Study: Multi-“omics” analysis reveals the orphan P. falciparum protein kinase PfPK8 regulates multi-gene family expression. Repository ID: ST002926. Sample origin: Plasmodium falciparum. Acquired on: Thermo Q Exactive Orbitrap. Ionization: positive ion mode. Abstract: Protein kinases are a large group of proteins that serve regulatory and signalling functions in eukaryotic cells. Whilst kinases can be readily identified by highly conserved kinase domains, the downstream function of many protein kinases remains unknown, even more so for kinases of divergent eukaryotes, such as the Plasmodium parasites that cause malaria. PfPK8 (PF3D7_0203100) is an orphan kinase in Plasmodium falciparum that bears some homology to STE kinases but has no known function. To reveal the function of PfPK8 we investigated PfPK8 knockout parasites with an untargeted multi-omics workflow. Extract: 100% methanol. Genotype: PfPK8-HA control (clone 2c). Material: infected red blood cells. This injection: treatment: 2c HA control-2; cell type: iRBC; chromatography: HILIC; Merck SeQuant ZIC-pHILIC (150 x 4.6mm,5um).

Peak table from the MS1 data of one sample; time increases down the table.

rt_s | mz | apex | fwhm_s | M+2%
655 | 340.216 | 5.7e5 | 14 | -
655 | 422.144 | 4.8e5 | 13 | -
655 | 402.268 | 4.6e5 | 215 | -
655 | 788.613 | 4.5e5 | 70 | -
655 | 366.187 | 4.3e5 | 11 | -
655 | 319.169 | 4.2e5 | 15 | -
655 | 814.687 | 3.7e5 | 25 | -
655 | 212.074 | 3.1e5 | 11 | -
655 | 132.065 | 2.6e5 | 30 | -
655 | 100.112 | 2.0e5 | 13 | -
655 | 453.277 | 1.9e5 | 16 | -
655 | 347.249 | 1.9e5 | 7 | -
655 | 455.250 | 1.8e5 | 21 | -
655 | 176.066 | 1.6e5 | 13 | -
655 | 546.303 | 1.6e5 | 10 | -
655 | 763.601 | 1.6e5 | 21 | -
655 | 334.185 | 1.6e5 | 7 | -
655 | 226.144 | 1.5e5 | 4 | -
655 | 348.756 | 1.4e5 | 13 | -
655 | 282.191 | 1.4e5 | 7 | -
655 | 358.269 | 1.4e5 | 7 | -
655 | 111.080 | 1.3e5 | 5 | -
655 | 732.553 | 1.2e5 | 10 | -
655 | 372.151 | 1.1e5 | 9 | -
655 | 355.246 | 1.1e5 | 8 | -
655 | 137.034 | 1.1e5 | 8 | -
656 | 790.557 | 1.9e5 | 25 | -
657 | 339.753 | 1.1e5 | 10 | -
658 | 132.093 | 4.3e5 | 7 | -
658 | 343.306 | 2.5e5 | 19 | -
658 | 192.598 | 2.3e5 | 13 | -
658 | 189.160 | 1.9e5 | 12 | -
658 | 462.232 | 1.8e5 | 11 | -
658 | 206.139 | 1.6e5 | 22 | -
658 | 281.113 | 1.3e5 | 10 | -
658 | 330.275 | 1.2e5 | 6 | -
658 | 384.240 | 1.1e5 | 6 | -
659 | 154.084 | 5.9e5 | 13 | -
659 | 235.092 | 5.6e5 | 21 | -
659 | 114.055 | 2.2e5 | 103 | -
659 | 412.304 | 2.1e5 | 7 | -
659 | 199.071 | 1.6e5 | 8 | -
659 | 230.113 | 1.4e5 | 29 | -
659 | 417.198 | 1.3e5 | 13 | -
661 | 257.074 | 1.4e5 | 12 | -
661 | 440.185 | 1.3e5 | 13 | -
662 | 198.149 | 2.7e5 | 195 | -
662 | 280.139 | 1.6e5 | 18 | -
662 | 205.126 | 1.6e5 | 10 | -
662 | 260.168 | 1.4e5 | 7 | -
662 | 216.179 | 1.3e5 | 18 | -
662 | 217.082 | 1.2e5 | 11 | -
662 | 155.106 | 1.2e5 | 6 | -
663 | 349.766 | 3.2e5 | 43 | -
663 | 221.113 | 3.0e5 | 24 | -
663 | 453.411 | 2.0e5 | 12 | -
663 | 101.071 | 2.0e5 | 33 | -
663 | 351.250 | 1.7e5 | 7 | -
663 | 412.183 | 1.6e5 | 15 | -
663 | 399.190 | 1.5e5 | 6 | -
663 | 212.067 | 1.3e5 | 7 | -
663 | 268.104 | 1.2e5 | 9 | -
663 | 131.118 | 1.2e5 | 16 | -
663 | 222.113 | 1.1e5 | 12 | -
663 | 336.201 | 1.1e5 | 11 | -
663 | 152.057 | 1.1e5 | 9 | -
664 | 128.071 | 1.3e6 | 259 | -
664 | 161.091 | 5.9e5 | 12 | -
664 | 151.096 | 3.4e5 | 115 | -
664 | 150.076 | 3.4e5 | 10 | -
664 | 248.149 | 2.2e5 | 45 | -
664 | 133.072 | 2.2e5 | 25 | -
664 | 133.086 | 2.0e5 | 15 | -
664 | 157.086 | 1.6e5 | 22 | -
664 | 304.175 | 1.4e5 | 10 | -
664 | 145.133 | 1.4e5 | 12 | -
664 | 412.711 | 1.3e5 | 14 | -
664 | 186.136 | 1.1e5 | 9 | -
664 | 183.074 | 1.1e5 | 8 | -
664 | 284.331 | 1.1e5 | 20 | -
665 | 439.182 | 5.7e5 | 16 | -
665 | 461.164 | 2.6e5 | 14 | -
665 | 213.178 | 1.2e5 | 16 | -
666 | 247.129 | 6.2e5 | 19 | -
666 | 169.086 | 3.1e5 | 192 | -
666 | 327.166 | 1.5e5 | 10 | -
667 | 340.328 | 1.2e5 | 11 | -
668 | 269.111 | 2.3e5 | 17 | -
668 | 97.065 | 1.3e5 | 20 | -
669 | 299.711 | 3.3e5 | 52 | -
669 | 217.069 | 3.2e5 | 32 | -
669 | 398.202 | 2.2e5 | 20 | -
669 | 295.129 | 1.7e5 | 14 | -
669 | 177.076 | 1.6e5 | 15 | -
670 | 334.161 | 1.1e6 | 21 | -
670 | 123.080 | 1.8e5 | 10 | -
670 | 351.250 | 1.4e5 | 7 | -
671 | 356.143 | 5.1e5 | 22 | -
671 | 191.103 | 4.7e5 | 15 | -
671 | 372.117 | 2.0e5 | 14 | -
671 | 100.112 | 2.0e5 | 16 | -
671 | 320.133 | 1.4e5 | 11 | -
671 | 336.107 | 1.2e5 | 13 | -
671 | 332.257 | 1.1e5 | 9 | -
673 | 224.128 | 3.6e5 | 87 | -
673 | 472.375 | 1.3e5 | 15 | -
673 | 355.223 | 1.1e5 | 13 | -
674 | 298.151 | 1.2e6 | 16 | -
674 | 340.225 | 3.4e5 | 23 | -
674 | 786.164 | 3.3e5 | 18 | -
674 | 244.154 | 3.2e5 | 167 | -
674 | 172.170 | 2.7e5 | 120 | -
674 | 158.154 | 1.8e5 | 115 | -
674 | 132.965 | 1.7e5 | 16 | -
674 | 113.060 | 1.6e5 | 16 | -
674 | 161.081 | 1.6e5 | 13 | -
674 | 274.164 | 1.3e5 | 6 | -
674 | 386.195 | 1.3e5 | 10 | -
674 | 454.848 | 1.2e5 | 20 | -
674 | 215.094 | 1.1e5 | 4 | -
675 | 242.284 | 4.8e5 | 75 | -
675 | 194.118 | 3.1e5 | 91 | -
675 | 170.058 | 2.5e5 | 7 | -
675 | 115.075 | 1.9e5 | 53 | -
675 | 465.256 | 1.8e5 | 13 | -
675 | 787.667 | 1.5e5 | 17 | -
675 | 808.144 | 1.5e5 | 17 | -
676 | 166.050 | 5.0e5 | 120 | -
676 | 285.179 | 3.8e5 | 8 | -
676 | 299.220 | 3.2e5 | 193 | -
676 | 159.149 | 2.7e5 | 21 | -
676 | 326.180 | 2.1e5 | 10 | -
676 | 163.075 | 1.9e5 | 11 | -
676 | 294.156 | 1.6e5 | 10 | -
676 | 393.289 | 1.3e5 | 6 | -
676 | 105.029 | 1.2e5 | 7 | -
676 | 227.127 | 1.1e5 | 11 | -
676 | 202.144 | 1.1e5 | 6 | -
676 | 226.180 | 1.1e5 | 18 | -
677 | 146.980 | 4.0e5 | 87 | -
677 | 234.133 | 3.0e5 | 170 | -
677 | 171.102 | 2.3e5 | 45 | -
677 | 133.099 | 2.2e5 | 13 | -
677 | 297.144 | 2.0e5 | 12 | -
677 | 354.078 | 1.5e5 | 16 | -
677 | 257.150 | 1.4e5 | 30 | -
677 | 378.128 | 1.2e5 | 11 | -
678 | 343.190 | 2.7e5 | 14 | -
678 | 747.572 | 2.2e5 | 19 | -
678 | 87.100 | 2.2e5 | 12 | -
678 | 100.112 | 2.0e5 | 12 | -
679 | 132.111 | 9.0e5 | 15 | -
679 | 132.118 | 2.1e5 | 8 | -
680 | 515.224 | 4.8e5 | 15 | -
680 | 674.350 | 2.3e5 | 12 | -
680 | 342.263 | 1.3e5 | 5 | -
680 | 768.550 | 1.3e5 | 19 | -
680 | 282.191 | 1.2e5 | 13 | -
680 | 467.323 | 1.1e5 | 11 | -
680 | 416.261 | 1.1e5 | 9 | -
681 | 187.122 | 6.2e5 | 6 | -
681 | 260.149 | 5.0e5 | 66 | -
681 | 362.192 | 3.6e5 | 11 | -
681 | 176.066 | 2.5e5 | 15 | -
681 | 392.203 | 2.1e5 | 10 | -
681 | 257.124 | 2.0e5 | 22 | -
681 | 192.138 | 1.9e5 | 35 | -
681 | 122.081 | 1.6e5 | 5 | -
681 | 393.198 | 1.5e5 | 13 | -
681 | 370.233 | 1.5e5 | 15 | -
681 | 356.756 | 1.3e5 | 13 | -
682 | 581.340 | 2.9e5 | 15 | -
682 | 253.079 | 2.7e5 | 16 | -
682 | 537.205 | 1.3e5 | 8 | -
682 | 314.181 | 1.2e5 | 17 | -
682 | 682.519 | 1.2e5 | 21 | -
683 | 283.090 | 2.2e5 | 15 | -
683 | 132.121 | 1.6e5 | 11 | -
683 | 209.090 | 1.6e5 | 12 | -
683 | 362.216 | 1.3e5 | 40 | -
684 | 337.679 | 9.3e5 | 15 | -
684 | 399.234 | 3.1e5 | 14 | -
684 | 221.175 | 1.4e5 | 8 | -
684 | 332.258 | 1.4e5 | 8 | -
684 | 347.249 | 1.4e5 | 23 | -
684 | 269.053 | 1.2e5 | 7 | -
684 | 196.133 | 1.1e5 | 11 | -
685 | 261.108 | 2.1e5 | 15 | -
685 | 187.126 | 8.3e5 | 9 | -
685 | 187.094 | 5.5e5 | 16 | -
685 | 187.136 | 1.8e5 | 8 | -
685 | 351.251 | 1.4e5 | 10 | -
687 | 286.310 | 2.3e5 | 60 | -
688 | 355.172 | 7.1e5 | 14 | -
688 | 223.096 | 3.9e5 | 101 | -
688 | 231.097 | 3.1e5 | 18 | -
688 | 377.154 | 3.0e5 | 12 | -
688 | 526.373 | 2.3e5 | 47 | -
688 | 150.075 | 2.1e5 | 17 | -
688 | 132.965 | 1.5e5 | 5 | -
688 | 318.191 | 1.3e5 | 14 | -
689 | 104.071 | 1.0e6 | 103 | -
689 | 455.349 | 5.8e5 | 246 | -
689 | 262.103 | 5.8e5 | 15 | -
689 | 228.179 | 5.2e5 | 200 | -
689 | 172.040 | 4.6e5 | 13 | -
689 | 188.128 | 3.8e5 | 41 | -
689 | 412.796 | 3.7e5 | 86 | -
689 | 130.966 | 3.3e5 | 23 | -
689 | 300.203 | 2.9e5 | 47 | -
689 | 100.112 | 2.3e5 | 9 | -
689 | 190.107 | 2.3e5 | 47 | -
689 | 378.212 | 2.2e5 | 27 | -
689 | 428.206 | 1.7e5 | 13 | -
689 | 393.127 | 1.7e5 | 10 | -
689 | 924.147 | 1.4e5 | 6 | -
689 | 206.139 | 1.3e5 | 7 | -
689 | 598.417 | 1.2e5 | 23 | -
689 | 380.148 | 1.1e5 | 3 | -
689 | 655.345 | 5.4e5 | 20 | -
689 | 213.123 | 3.1e5 | 87 | -
689 | 235.173 | 1.7e5 | 7 | -
689 | 453.411 | 1.5e5 | 31 | -
689 | 235.689 | 1.5e5 | 8 | -
689 | 334.260 | 1.5e5 | 11 | -
689 | 516.241 | 1.4e5 | 8 | -
690 | 133.072 | 2.2e5 | 63 | -
690 | 284.086 | 1.3e5 | 15 | -
690 | 340.327 | 1.3e5 | 10 | -
690 | 361.146 | 1.2e5 | 9 | -
692 | 388.157 | 2.3e5 | 10 | -
692 | 277.731 | 1.4e5 | 19 | -
692 | 215.043 | 1.3e5 | 16 | -
692 | 135.027 | 1.3e5 | 9 | -
692 | 339.753 | 1.3e5 | 14 | -
692 | 302.899 | 1.1e5 | 13 | -
693 | 419.315 | 1.4e5 | 20 | -
693 | 194.022 | 1.1e5 | 13 | -
694 | 159.092 | 1.1e5 | 14 | -
695 | 152.054 | 1.2e6 | 12 | -
695 | 243.053 | 1.1e6 | 16 | 12
695 | 104.053 | 7.8e5 | 12 | -
695 | 409.187 | 6.9e5 | 12 | -
695 | 245.186 | 3.3e5 | 101 | -
695 | 199.069 | 3.0e5 | 18 | -
695 | 216.159 | 2.7e5 | 167 | -
695 | 249.061 | 2.1e5 | 18 | -
695 | 431.170 | 1.8e5 | 13 | -
695 | 536.211 | 1.5e5 | 9 | -
695 | 97.065 | 1.4e5 | 5 | -
695 | 354.148 | 1.3e5 | 9 | -
695 | 302.565 | 1.3e5 | 6 | -
695 | 102.055 | 1.2e5 | 13 | -
695 | 488.282 | 1.1e5 | 5 | -
695 | 564.133 | 1.1e5 | 8 | -
696 | 443.195 | 2.1e5 | 16 | -
696 | 446.225 | 1.7e5 | 13 | -
696 | 144.081 | 1.2e5 | 10 | -
697 | 340.303 | 4.3e5 | 39 | -
697 | 150.071 | 3.9e5 | 14 | -
697 | 150.042 | 2.4e5 | 10 | -
697 | 205.118 | 2.2e5 | 11 | -
697 | 416.185 | 1.5e5 | 15 | -
698 | 177.086 | 8.9e5 | 18 | -
698 | 100.112 | 1.6e5 | 7 | -
700 | 144.982 | 9.2e5 | 87 | -
700 | 511.761 | 3.4e5 | 12 | -
700 | 498.231 | 1.9e5 | 17 | -
700 | 322.187 | 1.3e5 | 16 | -
700 | 269.194 | 1.3e5 | 18 | -
700 | 577.309 | 1.2e5 | 17 | -
702 | 250.051 | 3.4e5 | 51 | -
702 | 173.042 | 2.3e5 | 14 | -
702 | 307.060 | 1.8e5 | 39 | -
702 | 132.965 | 1.6e5 | 5 | -
702 | 163.075 | 1.5e5 | 12 | -
702 | 332.075 | 1.2e5 | 31 | -
702 | 290.160 | 1.2e5 | 22 | -
702 | 236.181 | 1.2e5 | 13 | -
702 | 356.755 | 1.1e5 | 11 | -
703 | 218.113 | 3.2e5 | 17 | -
704 | 168.087 | 8.4e5 | 9 | -
704 | 289.158 | 3.7e5 | 18 | -
704 | 366.133 | 3.5e5 | 14 | -
704 | 251.164 | 3.2e5 | 20 | -
704 | 340.717 | 2.5e5 | 20 | -
704 | 453.276 | 2.3e5 | 14 | -
704 | 340.316 | 2.2e5 | 9 | -
704 | 334.186 | 1.6e5 | 17 | -
704 | 212.123 | 1.4e5 | 8 | -
704 | 177.623 | 1.3e5 | 34 | -
704 | 300.706 | 1.1e5 | 13 | -
706 | 447.714 | 6.0e5 | 14 | -
706 | 526.874 | 1.1e5 | 20 | -
708 | 894.420 | 5.5e5 | 15 | 19
708 | 277.083 | 1.7e5 | 17 | -
708 | 916.401 | 1.6e5 | 13 | -
708 | 537.787 | 1.5e5 | 12 | -
708 | 458.704 | 1.3e5 | 13 | -
708 | 734.568 | 1.3e5 | 17 | -
709 | 395.178 | 1.6e5 | 16 | -
709 | 857.377 | 1.5e5 | 15 | -
710 | 487.178 | 4.6e5 | 10 | -
710 | 429.193 | 2.2e5 | 14 | -
710 | 146.165 | 1.3e5 | 55 | -
710 | 340.327 | 1.1e5 | 12 | -
711 | 112.050 | 8.9e5 | 13 | -
711 | 266.075 | 4.0e5 | 13 | -
711 | 720.319 | 2.8e5 | 16 | -
713 | 248.124 | 2.6e5 | 20 | -
713 | 282.048 | 2.1e5 | 12 | -
713 | 293.136 | 1.6e5 | 21 | -
713 | 249.096 | 1.5e5 | 13 | -
713 | 265.069 | 1.5e5 | 7 | -
713 | 123.040 | 1.3e5 | 23 | -
713 | 348.756 | 1.2e5 | 24 | -
713 | 211.133 | 1.2e5 | 6 | -
714 | 380.112 | 2.9e5 | 14 | -
714 | 229.080 | 2.0e5 | 15 | -
714 | 402.093 | 1.4e5 | 12 | -
715 | 207.097 | 7.3e5 | 17 | -
715 | 340.303 | 6.2e5 | 16 | -
715 | 340.204 | 2.9e5 | 10 | -
715 | 453.411 | 2.2e5 | 15 | -
715 | 339.119 | 1.7e5 | 15 | -
715 | 329.244 | 1.5e5 | 18 | -
716 | 234.077 | 6.0e5 | 77 | -
716 | 344.134 | 1.3e5 | 19 | -
716 | 191.103 | 1.3e5 | 10 | -
717 | 177.091 | 1.7e5 | 24 | -
718 | 340.315 | 2.9e5 | 9 | -
718 | 380.148 | 1.4e5 | 12 | -
721 | 329.041 | 1.3e5 | 37 | -
721 | 396.705 | 1.2e5 | 19 | -
721 | 339.753 | 1.2e5 | 21 | -
722 | 162.076 | 1.2e5 | 42 | -
722 | 362.085 | 1.2e5 | 14 | -
723 | 147.076 | 5.8e5 | 14 | -
723 | 340.192 | 1.1e5 | 15 | -
723 | 397.207 | 1.1e5 | 5 | -
724 | 361.171 | 2.2e5 | 16 | -
724 | 195.122 | 1.8e5 | 87 | -
724 | 294.206 | 1.3e5 | 6 | -
724 | 275.111 | 1.3e5 | 12 | -
724 | 143.070 | 1.2e5 | 40 | -
724 | 389.254 | 1.1e5 | 6 | -
725 | 289.049 | 6.3e5 | 42 | -
725 | 200.201 | 3.2e5 | 71 | -
725 | 205.069 | 3.1e5 | 55 | -
725 | 297.119 | 3.0e5 | 12 | -
725 | 246.134 | 2.3e5 | 53 | -
725 | 276.196 | 2.0e5 | 61 | -
725 | 204.087 | 1.8e5 | 37 | -
725 | 169.058 | 1.8e5 | 12 | -
725 | 85.064 | 1.4e5 | 58 | -
725 | 138.055 | 1.3e5 | 37 | -
725 | 225.160 | 1.3e5 | 23 | -
725 | 222.112 | 1.2e5 | 17 | -
726 | 405.570 | 2.2e5 | 13 | -
727 | 254.133 | 3.1e5 | 14 | -
727 | 100.112 | 2.3e5 | 46 | -
727 | 157.086 | 1.6e5 | 41 | -
727 | 150.027 | 1.4e5 | 29 | -
728 | 167.034 | 3.5e5 | 37 | -
730 | 810.132 | 3.5e5 | 13 | -
730 | 270.144 | 2.8e5 | 27 | -
730 | 340.726 | 1.5e5 | 8 | -
730 | 200.113 | 1.3e5 | 48 | -
731 | 506.224 | 3.8e5 | 15 | -
731 | 243.109 | 3.2e5 | 16 | -
731 | 274.092 | 2.4e5 | 17 | -
731 | 302.565 | 1.6e5 | 25 | -
731 | 174.039 | 1.5e5 | 10 | -
732 | 218.113 | 2.7e5 | 14 | -
732 | 347.249 | 1.2e5 | 34 | -
732 | 141.091 | 1.1e5 | 8 | -
733 | 247.129 | 9.8e5 | 15 | -
733 | 212.078 | 1.9e5 | 17 | -
733 | 340.192 | 1.3e5 | 15 | -
734 | 152.073 | 1.2e5 | 7 | -
734 | 413.164 | 1.1e5 | 14 | -
735 | 718.019 | 1.4e5 | 9 | -
736 | 153.054 | 2.9e5 | 14 | -
736 | 288.203 | 2.2e5 | 15 | -
737 | 130.076 | 7.2e5 | 8 | -
738 | 301.151 | 6.5e5 | 15 | -
738 | 281.136 | 5.7e5 | 11 | -
738 | 341.174 | 1.7e5 | 13 | -
739 | 230.066 | 2.3e5 | 12 | -
739 | 260.113 | 1.4e5 | 12 | -
739 | 272.197 | 1.4e5 | 4 | -
740 | 278.123 | 8.7e5 | 12 | -
740 | 644.362 | 3.2e5 | 14 | -
740 | 391.182 | 2.1e5 | 13 | -
740 | 177.086 | 1.3e5 | 12 | -
740 | 526.874 | 1.2e5 | 9 | -
740 | 153.091 | 1.2e5 | 29 | -
740 | 269.136 | 1.2e5 | 13 | -
740 | 136.021 | 1.2e5 | 16 | -
740 | 873.073 | 1.1e5 | 4 | -
